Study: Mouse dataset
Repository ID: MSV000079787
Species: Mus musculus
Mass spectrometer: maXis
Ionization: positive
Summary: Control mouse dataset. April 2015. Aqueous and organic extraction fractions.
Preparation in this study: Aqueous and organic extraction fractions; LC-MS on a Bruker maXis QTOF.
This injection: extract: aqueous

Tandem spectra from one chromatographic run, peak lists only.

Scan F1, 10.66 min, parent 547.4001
++++ (over 50%): [293.179	311.189]
+++ (20 to 50%): [329.201	545.396]
++ (5 to 20%): [164.962	179.035	239.089	259.081	262.120	274.072	293.219	294.179	312.191	330.887	348.091	367.939	386.139	419.004	451.518	485.515	488.005	544.341]

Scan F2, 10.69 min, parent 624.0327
++++ (over 50%): [622.029]
++ (5 to 20%): [477.991	540.007]
+ (up to 5%): [393.971	455.987	475.991]

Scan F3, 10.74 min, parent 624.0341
++++ (over 50%): [622.030]
++ (5 to 20%): [477.984	540.008]
+ (up to 5%): [558.014]

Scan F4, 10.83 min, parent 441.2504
++++ (over 50%): [321.207	339.220]
+++ (20 to 50%): [340.224]
++ (5 to 20%): [91.053	98.979	124.997	137.014	147.012	180.963	237.083	292.024	292.939	294.946	299.086	322.211	342.986	355.174	357.229	358.242	373.221	383.250	390.759]

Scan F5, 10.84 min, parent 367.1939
++++ (over 50%): [367.193]
++ (5 to 20%): [98.978	119.098	120.086	137.024	153.025	157.103	166.998	169.016	179.037	191.034	209.045	215.060	219.072	220.118	237.076	242.123	254.082	259.102	282.040	284.905	337.201]

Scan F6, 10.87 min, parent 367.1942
++++ (over 50%): [367.194]
++ (5 to 20%): [97.965	105.000	133.032	139.004	165.058	169.014	179.038	197.045	209.046	237.073	242.065	243.067	249.074	311.130]
+ (up to 5%): [172.035	175.046	186.923	191.039	205.031	218.838	243.094]

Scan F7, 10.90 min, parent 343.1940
++++ (over 50%): [337.207	343.193]
+++ (20 to 50%): [153.021	319.194	321.229]
++ (5 to 20%): [111.006	147.114	156.091	167.034	172.037	196.119	203.069	215.065	219.097	232.077	246.150	263.094	263.230	303.209	320.190	322.221	325.777]

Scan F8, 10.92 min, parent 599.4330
++++ (over 50%): [319.195	337.204]
+++ (20 to 50%): [338.208]
++ (5 to 20%): [320.198	355.216]
+ (up to 5%): [339.207]

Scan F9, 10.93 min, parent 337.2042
++++ (over 50%): [170.995	319.191	337.204]
+++ (20 to 50%): [151.005	153.022	179.038	185.010	186.999	207.065	320.196]
++ (5 to 20%): [125.092	140.992	152.972	156.976	163.987	164.996	165.019	167.040	174.988	189.001	197.008	200.997]

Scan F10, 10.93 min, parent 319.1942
++++ (over 50%): [319.192]
++ (5 to 20%): [64.951	95.086	97.963	110.974	111.979	124.086	149.129	153.020	153.126	154.025	159.044	175.146	175.986	185.007	185.042	189.051	195.064	199.073	217.075	280.137	305.216]

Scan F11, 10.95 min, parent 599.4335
++++ (over 50%): [319.194	337.204]
++ (5 to 20%): [320.198	338.208	355.215]

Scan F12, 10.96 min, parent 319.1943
++++ (over 50%): [319.194]
++ (5 to 20%): [107.084	110.975	133.100	135.048	147.116	153.024	167.049	175.151	185.052	225.193]
+ (up to 5%): [117.065	119.083	133.032	161.002	189.040	195.100	213.099	221.081	235.154	281.140	303.214]

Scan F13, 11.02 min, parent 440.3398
++++ (over 50%): [319.194	337.203]
+++ (20 to 50%): [338.204]
++ (5 to 20%): [91.055	135.117	161.074	210.095	233.074	234.072	266.287	275.091	303.026	309.074	319.137	338.156	339.218	339.779	355.213	364.169	381.110	390.197	405.223]

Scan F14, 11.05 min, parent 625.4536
++++ (over 50%): [622.029]
+++ (20 to 50%): [623.029]
++ (5 to 20%): [331.951	343.194	344.198	393.968	455.988	475.989	477.985	478.989	540.007	541.009	558.015]
+ (up to 5%): [325.211	456.999	605.448	606.463]

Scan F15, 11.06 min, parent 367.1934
++++ (over 50%): [319.194	337.202]
+++ (20 to 50%): [320.198	338.210]
++ (5 to 20%): [97.972	124.088	158.039	161.069	175.005	221.085	241.149	248.918	249.075	259.128	301.172	306.911	319.958	329.118	343.229	355.208	356.214	367.195]

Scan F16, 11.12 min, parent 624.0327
++++ (over 50%): [622.028]
++ (5 to 20%): [540.005	558.016]
+ (up to 5%): [477.990]

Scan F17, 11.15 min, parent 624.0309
++++ (over 50%): [622.029]
++ (5 to 20%): [477.992	540.006]
+ (up to 5%): [475.990]

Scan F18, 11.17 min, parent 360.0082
++++ (over 50%): [319.194	337.205]
+++ (20 to 50%): [320.196]
++ (5 to 20%): [123.154	145.033	149.010	158.998	168.110	181.084	195.103	214.919	220.904	270.957	276.939	292.119	295.736	309.063	318.923	322.223	338.207	339.212	356.203]

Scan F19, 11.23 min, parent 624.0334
++++ (over 50%): [622.028]
++ (5 to 20%): [455.985	477.989	540.006	558.018]
+ (up to 5%): [393.970]

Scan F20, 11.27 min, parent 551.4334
++++ (over 50%): [295.193	313.204	331.216]
+++ (20 to 50%): [257.248	332.216]
++ (5 to 20%): [239.082	240.099	249.192	276.221	294.230	296.196	297.188	299.189	314.207	316.242	370.194	373.172	478.315	479.337	497.374	501.332	506.354]

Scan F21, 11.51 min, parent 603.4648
++++ (over 50%): [321.210	339.221]
+++ (20 to 50%): [357.232]
++ (5 to 20%): [319.194	322.213	337.208	340.223	341.225	358.235]

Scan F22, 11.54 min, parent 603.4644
++++ (over 50%): [321.210	339.220]
+++ (20 to 50%): [340.224	357.230]
++ (5 to 20%): [322.213	358.235]

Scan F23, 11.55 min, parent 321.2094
++++ (over 50%): [321.210]
++ (5 to 20%): [93.071	109.100	110.972	135.116	147.114	149.131	153.124	163.156	195.078	209.187	221.067	222.090	227.105	228.084	247.246	265.258	269.146	277.211	286.143	287.150	303.216]

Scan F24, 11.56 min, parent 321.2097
++++ (over 50%): [321.209]
++ (5 to 20%): [110.971	111.046	115.973	122.085	123.048	128.986	135.114	135.132	149.063	149.131	158.072	167.075	167.145	172.040	177.164	177.781	215.030	247.242	265.268	283.003	319.311]

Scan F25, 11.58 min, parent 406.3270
++++ (over 50%): [321.210	339.220]
+++ (20 to 50%): [322.209	340.225	357.230]
++ (5 to 20%): [337.211	341.224	345.249	360.315]
+ (up to 5%): [168.061	184.071	191.068	214.054	215.102	229.116	252.182	298.064	322.959	339.267]

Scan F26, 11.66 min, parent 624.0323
++++ (over 50%): [622.029]
++ (5 to 20%): [477.989	540.005	558.017]
+ (up to 5%): [393.971	475.992]

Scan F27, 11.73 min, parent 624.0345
++++ (over 50%): [622.030]
++ (5 to 20%): [540.006]
+ (up to 5%): [477.989]

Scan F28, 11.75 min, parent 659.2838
++++ (over 50%): [659.286]
++ (5 to 20%): [210.955	237.025	255.018	271.128	308.969	321.238	328.220	342.956	345.190	416.031	429.144	431.232	432.701	496.868	514.763	524.426	529.076	542.087	550.310	564.141	598.052]

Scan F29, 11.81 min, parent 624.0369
++++ (over 50%): [622.029]
++ (5 to 20%): [477.992	540.006]
+ (up to 5%): [393.967	558.015]

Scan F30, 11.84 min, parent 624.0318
++++ (over 50%): [622.030]
++ (5 to 20%): [477.988	540.007	558.019]
+ (up to 5%): [393.969	624.037]

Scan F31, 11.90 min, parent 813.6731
++++ (over 50%): [184.072]
++ (5 to 20%): [185.075	288.937	315.199	404.803	457.028	461.216	543.612	627.533	628.464	651.380	655.478	772.925	796.547]
+ (up to 5%): [233.216	313.272	331.945	516.073	522.340	697.082	743.623	813.682]

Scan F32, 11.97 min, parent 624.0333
++++ (over 50%): [622.028]
++ (5 to 20%): [477.991	540.006]

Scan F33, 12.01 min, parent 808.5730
++++ (over 50%): [184.073]
+++ (20 to 50%): [146.983	185.072	603.518	626.522	749.481	749.526	808.582]
++ (5 to 20%): [202.996	298.078	332.267	373.229	461.135	497.267	603.532	603.547	625.530	654.390	750.576	752.459	782.583	807.029]

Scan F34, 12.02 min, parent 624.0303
++++ (over 50%): [622.029]
++ (5 to 20%): [477.988	540.006]
+ (up to 5%): [393.969	558.016]

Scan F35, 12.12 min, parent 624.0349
++++ (over 50%): [622.028]
++ (5 to 20%): [540.006]
+ (up to 5%): [477.988]

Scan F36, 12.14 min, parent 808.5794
++++ (over 50%): [146.980	184.072	625.512	749.503	808.571]
+++ (20 to 50%): [125.001	603.532	627.527	665.368	750.513	751.443]
++ (5 to 20%): [184.028	185.081	304.103	475.758	572.331	626.537	627.456	652.884	666.574	724.457	806.577]

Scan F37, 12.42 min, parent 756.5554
++++ (over 50%): [184.073	756.557]
++ (5 to 20%): [146.982	185.074]
+ (up to 5%): [97.103	243.106	573.473]

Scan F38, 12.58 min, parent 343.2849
++++ (over 50%): [184.072	264.267]
++ (5 to 20%): [95.085	98.982	125.006	166.054	174.876	182.116	185.078	187.119	195.932	206.041	215.013	218.920	237.007	244.128	256.258	265.271	281.021	285.137	299.881	341.244]

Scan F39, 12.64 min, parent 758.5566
++++ (over 50%): [184.073]
++ (5 to 20%): [179.143	185.075	277.214	617.512	618.516	756.556]
+ (up to 5%): [725.561]

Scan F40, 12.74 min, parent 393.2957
++++ (over 50%): [393.297]
+++ (20 to 50%): [162.947	184.073]
++ (5 to 20%): [91.055	128.007	144.021	149.023	160.925	172.116	180.947	244.137	246.985	248.786	258.043	264.267	277.858	282.181	285.161	327.824	351.221	362.757	371.760]

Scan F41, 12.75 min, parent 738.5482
++++ (over 50%): [738.547]
+++ (20 to 50%): [184.072]
++ (5 to 20%): [186.091	265.266	285.847	301.296	304.820	320.151	555.513	597.485	735.576]
+ (up to 5%): [121.104	163.009	184.885	262.845	266.264	296.109	479.373	495.414	530.367	622.022	654.492]

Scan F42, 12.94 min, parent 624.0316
++++ (over 50%): [622.030]
++ (5 to 20%): [540.006]

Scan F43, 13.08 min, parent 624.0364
++++ (over 50%): [622.029]
++ (5 to 20%): [540.006	558.018]
+ (up to 5%): [351.961	477.988]

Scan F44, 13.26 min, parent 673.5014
++++ (over 50%): [673.497]
++ (5 to 20%): [137.054	147.121	190.895	335.129	335.219	336.223	337.220	339.299	390.221	391.244	392.248	400.868	446.971	487.323	519.324	531.368	583.388	584.376	670.474	671.496	671.614]

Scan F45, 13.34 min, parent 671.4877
++++ (over 50%): [671.483]
++ (5 to 20%): [165.960	183.117	203.064	252.106	252.888	269.875	317.209	331.941	333.202	339.289	361.213	361.243	415.257	501.235	502.327	503.384	521.713	583.413	584.411	669.468	669.934]

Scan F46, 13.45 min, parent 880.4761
++++ (over 50%): [305.981]
+++ (20 to 50%): [306.979	880.468]
++ (5 to 20%): [146.983	179.126	185.083	230.919	237.816	302.981	303.984	308.081	312.210	322.027	478.321	489.214	494.179	519.161	600.503	617.521	626.258	780.553	878.484]

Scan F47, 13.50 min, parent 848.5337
++++ (over 50%): [146.980	597.476	780.547]
+++ (20 to 50%): [385.288	575.508	721.475	722.483	781.556]
++ (5 to 20%): [109.098	184.075	384.104	502.349	509.215	576.389	598.482	601.529	605.571	723.486	761.498	783.575	815.055	832.816]

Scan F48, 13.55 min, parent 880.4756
++++ (over 50%): [305.980]
+++ (20 to 50%): [306.981	880.478]
++ (5 to 20%): [184.068	283.019	284.002	303.986	304.997	307.981	418.809	441.225	547.014	572.292	575.476	575.508	576.513	595.324	612.476	674.257	711.507	866.383	878.470]

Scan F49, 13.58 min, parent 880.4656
++++ (over 50%): [305.979]
+++ (20 to 50%): [880.467]
++ (5 to 20%): [145.100	258.965	273.068	283.015	286.978	294.017	303.987	307.986	337.269	346.018	354.987	436.268	480.943	526.328	578.287	623.514	671.361	735.434	780.541	814.492]

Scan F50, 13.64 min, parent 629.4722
++++ (over 50%): [629.473]
+++ (20 to 50%): [317.203]
++ (5 to 20%): [145.016	147.109	181.161	228.933	265.064	277.208	313.275	318.217	364.211	373.229	374.237	426.752	427.821	490.395	576.293	585.550	586.534]
+ (up to 5%): [381.869	447.303	465.775]

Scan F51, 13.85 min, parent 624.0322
++++ (over 50%): [622.029]
++ (5 to 20%): [540.007]
+ (up to 5%): [477.988]

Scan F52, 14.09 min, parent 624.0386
++++ (over 50%): [622.030]
++ (5 to 20%): [477.987	540.005]
+ (up to 5%): [558.017]

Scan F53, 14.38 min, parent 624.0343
++++ (over 50%): [622.029]
++ (5 to 20%): [477.991	540.004	558.015]
+ (up to 5%): [393.970]

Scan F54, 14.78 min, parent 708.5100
++++ (over 50%): [495.263	551.331	607.392	663.451]
+++ (20 to 50%): [439.204	496.264	552.328	608.398	609.395	664.445]
++ (5 to 20%): [156.012	166.993	313.009	327.074	373.023	440.203	447.957	497.263	551.587	553.009	553.332	688.472]

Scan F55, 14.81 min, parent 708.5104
++++ (over 50%): [495.263	551.326	607.392]
+++ (20 to 50%): [439.207	496.268	552.327	608.390	663.453	664.449]
++ (5 to 20%): [170.995	284.809	383.146	384.120	440.216	497.268	553.347	609.383	610.384	644.547	662.451	665.476	706.495]

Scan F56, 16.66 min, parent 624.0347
++++ (over 50%): [622.029]
++ (5 to 20%): [477.990	540.007]
+ (up to 5%): [558.019]

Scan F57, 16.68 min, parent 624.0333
++++ (over 50%): [622.029]
++ (5 to 20%): [540.007]
+ (up to 5%): [477.988	558.018]

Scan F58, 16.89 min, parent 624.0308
++++ (over 50%): [622.029]
++ (5 to 20%): [540.005]
+ (up to 5%): [477.988	558.016]

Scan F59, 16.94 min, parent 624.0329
++++ (over 50%): [622.028]
++ (5 to 20%): [540.006]
+ (up to 5%): [477.989	558.012]

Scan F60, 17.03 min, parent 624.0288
++++ (over 50%): [622.024]
++ (5 to 20%): [477.985	540.002]
+ (up to 5%): [558.012]
